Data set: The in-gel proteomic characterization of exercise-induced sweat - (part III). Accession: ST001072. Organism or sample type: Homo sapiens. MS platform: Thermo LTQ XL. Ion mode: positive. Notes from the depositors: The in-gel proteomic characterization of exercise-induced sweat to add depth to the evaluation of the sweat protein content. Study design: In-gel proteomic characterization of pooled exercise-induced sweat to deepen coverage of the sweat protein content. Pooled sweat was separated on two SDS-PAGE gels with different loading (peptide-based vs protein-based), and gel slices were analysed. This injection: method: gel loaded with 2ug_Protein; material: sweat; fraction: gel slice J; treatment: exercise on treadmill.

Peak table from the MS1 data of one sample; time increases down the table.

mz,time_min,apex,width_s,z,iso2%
445.118,48.54,2.3e4,466,-,-
1222.045,48.54,2.3e4,102,-,-
1106.972,48.54,1.9e4,46,-,-
713.864,48.54,1.9e4,141,-,-
1170.598,48.66,2.3e4,292,-,-
1118.975,48.66,2.1e4,78,-,-
993.984,48.66,1.9e4,63,-,-
1070.506,48.79,4.1e5,23,2,-
1071.260,48.79,3.5e5,23,-,-
859.809,48.79,2.2e5,38,-,-
859.610,48.79,1.6e5,38,-,-
859.410,48.79,1.2e5,30,-,-
1456.611,48.79,1.1e5,23,-,-
1074.260,48.79,4.8e4,45,-,-
783.427,48.79,4.3e4,23,-,-
859.210,48.79,4.2e4,40,-,-
740.525,48.79,3.6e4,157,-,-
701.118,48.79,3.1e4,173,-,-
777.386,48.79,2.9e4,109,-,-
821.193,48.79,2.7e4,63,-,-
952.144,48.79,2.7e4,300,3,-
927.088,48.91,4.7e4,71,-,-
967.527,48.91,3.2e4,93,-,-
1063.749,48.91,3.0e4,71,-,-
826.444,48.91,1.9e4,61,-,-
1218.671,49.05,6.6e4,25,-,-
814.191,49.05,3.6e4,25,-,-
513.300,49.05,3.1e4,63,-,-
503.105,49.05,2.8e4,616,-,-
1088.598,49.05,2.8e4,54,-,-
765.360,49.05,2.1e4,103,-,-
1085.253,49.18,6.8e4,33,-,-
949.161,49.32,1.9e4,71,-,-
805.924,49.32,1.6e4,255,-,-
934.482,49.32,1.3e4,112,-,-
690.711,49.46,3.0e4,251,-,-
712.371,49.46,2.8e4,93,-,-
1409.738,49.46,2.5e4,119,-,-
771.574,49.46,1.9e4,55,-,-
881.972,49.46,1.9e4,166,-,-
